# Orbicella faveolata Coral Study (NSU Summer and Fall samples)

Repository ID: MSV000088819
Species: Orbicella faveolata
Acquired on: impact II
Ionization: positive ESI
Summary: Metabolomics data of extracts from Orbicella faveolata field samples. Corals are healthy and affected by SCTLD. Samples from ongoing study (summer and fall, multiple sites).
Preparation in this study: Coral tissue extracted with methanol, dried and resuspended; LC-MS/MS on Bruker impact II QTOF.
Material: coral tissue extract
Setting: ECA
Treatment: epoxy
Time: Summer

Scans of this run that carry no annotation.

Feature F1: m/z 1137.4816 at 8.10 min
1137.4834 (100.0)
213.1591 (23.5)
185.1646 (21.9)
86.0961 (68.5)
70.0650 (5.1)

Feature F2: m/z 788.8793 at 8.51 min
780.3675 (34.5)
767.3633 (6.9)
680.2902 (3.8)
491.2491 (3.2)
407.2288 (45.6)
404.1815 (22.3)
390.2021 (25.7)
378.1660 (39.7)
362.2077 (7.7)
360.1558 (14.2)
310.1745 (3.6)
277.1180 (97.9)
249.1229 (67.8)
131.1175 (20.0)
86.0963 (100.0)

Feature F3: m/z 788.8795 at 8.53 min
788.8793 (42.1)
780.3657 (39.0)
578.7790 (3.6)
407.2289 (47.9)
404.1813 (19.7)
390.2022 (25.0)
378.1658 (38.1)
360.1556 (10.5)
277.1177 (92.6)
249.1228 (59.4)
131.1177 (22.2)
86.0961 (100.0)

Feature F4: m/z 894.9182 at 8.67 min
894.9201 (100.0)
793.3752 (15.4)
680.2899 (5.2)
606.2700 (14.7)
501.2347 (10.7)
390.2024 (21.0)
362.2074 (20.3)
277.1173 (66.8)
249.1227 (57.1)

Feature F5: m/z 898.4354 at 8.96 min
898.4364 (100.0)
827.7305 (5.6)
524.2446 (4.8)
432.1895 (18.0)
407.2293 (8.9)
390.2033 (16.9)
380.1818 (27.4)
282.1814 (11.7)
277.1185 (33.7)
227.1028 (25.6)
169.0970 (19.7)
152.0700 (27.7)
86.0962 (25.7)

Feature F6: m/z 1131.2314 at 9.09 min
1131.2338 (100.0)
1108.5549 (5.8)
1047.4761 (5.3)
972.4805 (3.8)
859.9247 (1.9)
664.8314 (4.8)
616.2997 (6.0)
524.2439 (3.4)
502.2319 (4.1)
493.2651 (9.1)
432.1883 (13.7)
390.2021 (10.2)
380.1818 (15.8)
340.1871 (4.7)
282.1811 (9.0)
277.1177 (11.0)
226.1178 (9.1)
169.0968 (7.9)
152.0702 (3.7)
86.0965 (3.4)

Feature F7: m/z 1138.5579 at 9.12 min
1138.5585 (100.0)
1136.2198 (12.9)
1135.5585 (13.2)
1130.8967 (12.5)
493.2661 (8.6)
380.1822 (30.2)
277.1194 (6.0)
201.1239 (5.4)
152.0693 (7.4)

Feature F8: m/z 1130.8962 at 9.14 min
1108.5573 (27.6)
1047.4763 (26.2)
972.4821 (15.5)
954.4927 (8.8)
719.3646 (9.2)
664.8284 (27.8)
616.3016 (30.3)
524.2441 (24.0)
493.2667 (50.1)
432.1878 (78.9)
390.2023 (55.5)
380.1822 (100.0)
340.1866 (19.4)
282.1809 (47.3)
226.1185 (48.8)
169.0967 (28.4)
152.0704 (19.5)

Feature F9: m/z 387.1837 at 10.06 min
175.0154 (19.3)
121.0644 (7.5)
105.0696 (100.0)
83.0490 (3.2)

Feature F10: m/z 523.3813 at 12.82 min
236.1492 (100.0)
184.0732 (58.4)
125.0000 (6.2)
86.0960 (5.4)

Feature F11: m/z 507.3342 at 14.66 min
184.0727 (36.8)
124.9994 (12.4)
104.1066 (100.0)
86.0962 (10.0)

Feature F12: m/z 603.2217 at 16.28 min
603.2230 (100.0)
527.2079 (21.1)
498.2049 (28.6)
484.1895 (4.5)
471.2206 (3.8)

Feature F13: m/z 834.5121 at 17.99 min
834.5096 (33.5)
802.4825 (6.3)
649.5012 (8.5)
617.4767 (8.2)
277.1788 (69.0)
249.1844 (12.9)
184.0725 (100.0)
137.0590 (16.6)
86.0962 (3.3)

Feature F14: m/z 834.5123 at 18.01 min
834.5106 (44.9)
802.4831 (11.7)
649.5015 (10.9)
617.4770 (11.4)
364.2085 (5.5)
341.3046 (5.2)
277.1793 (97.4)
249.1844 (19.4)
231.1744 (10.3)
184.0726 (100.0)
137.0594 (22.3)
111.0435 (3.8)
86.0966 (3.3)

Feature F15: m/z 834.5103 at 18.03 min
834.5107 (41.2)
802.4839 (11.6)
649.5019 (11.5)
617.4769 (12.8)
364.2126 (4.9)
351.2156 (3.9)
341.3031 (4.6)
277.1790 (100.0)
249.1841 (19.1)
231.1741 (9.2)
203.1785 (3.9)
184.0726 (83.1)
138.0619 (2.1)
137.0594 (19.9)
111.0438 (3.5)
86.0966 (3.0)

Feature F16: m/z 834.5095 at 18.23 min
834.5094 (45.3)
802.4823 (9.7)
649.5013 (10.6)
617.4752 (12.9)
351.2148 (4.0)
341.3049 (6.2)
277.1793 (100.0)
249.1848 (18.5)
231.1732 (10.3)
203.1786 (3.3)
184.0728 (82.6)
137.0592 (21.6)
111.0439 (3.2)
86.0963 (2.1)

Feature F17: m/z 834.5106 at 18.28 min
834.5112 (31.7)
802.4839 (7.6)
649.5038 (7.6)
617.4764 (8.2)
341.3059 (3.5)
277.1794 (68.2)
249.1849 (14.6)
231.1753 (5.2)
184.0730 (100.0)
137.0595 (14.8)
86.0969 (2.2)

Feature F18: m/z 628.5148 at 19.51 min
628.5128 (100.0)
145.0497 (21.1)
85.0287 (64.6)
81.0698 (4.7)

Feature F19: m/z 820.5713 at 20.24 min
820.5698 (63.1)
818.6024 (11.1)
305.2112 (2.3)
184.0729 (100.0)
132.1017 (33.3)
104.1069 (91.7)

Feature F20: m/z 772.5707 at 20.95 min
772.5677 (73.6)
770.5963 (5.7)
184.0725 (49.2)
132.1015 (32.2)
104.1066 (100.0)
86.0963 (4.9)

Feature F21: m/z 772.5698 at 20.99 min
772.5673 (67.7)
770.5962 (5.1)
184.0724 (43.8)
132.1015 (34.7)
104.1066 (100.0)

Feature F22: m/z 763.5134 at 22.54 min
761.6016 (3.0)
184.0725 (100.0)
101.0705 (41.2)
86.0962 (4.2)

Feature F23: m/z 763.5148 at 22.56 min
761.6075 (2.9)
184.0724 (100.0)
101.0706 (48.0)

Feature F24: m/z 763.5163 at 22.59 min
761.6050 (3.0)
184.0724 (100.0)
124.9993 (3.6)
101.0707 (45.7)
86.0962 (3.8)

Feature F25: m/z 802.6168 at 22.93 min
802.6152 (83.4)
800.5983 (32.6)
184.0726 (32.0)
132.1016 (30.5)
104.1066 (100.0)
86.0967 (4.2)

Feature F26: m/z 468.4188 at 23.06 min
468.4178 (100.0)
161.1318 (2.4)
123.1161 (2.7)
97.1008 (17.6)
83.0849 (15.1)

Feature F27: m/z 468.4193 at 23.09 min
468.4178 (100.0)
123.1161 (2.7)
97.1009 (14.9)
83.0856 (13.6)

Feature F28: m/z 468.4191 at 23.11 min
468.4178 (100.0)
123.1166 (2.2)
109.1013 (3.0)
97.1007 (14.4)
83.0855 (12.8)

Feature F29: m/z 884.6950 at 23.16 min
884.6933 (100.0)
609.2687 (73.2)
591.2567 (21.6)
549.2480 (23.4)
184.0723 (7.5)
104.1063 (52.4)

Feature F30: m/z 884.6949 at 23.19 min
884.6921 (100.0)
609.2681 (63.5)
591.2578 (21.7)
549.2475 (20.8)
184.0724 (7.4)
132.1009 (15.4)
104.1066 (47.6)
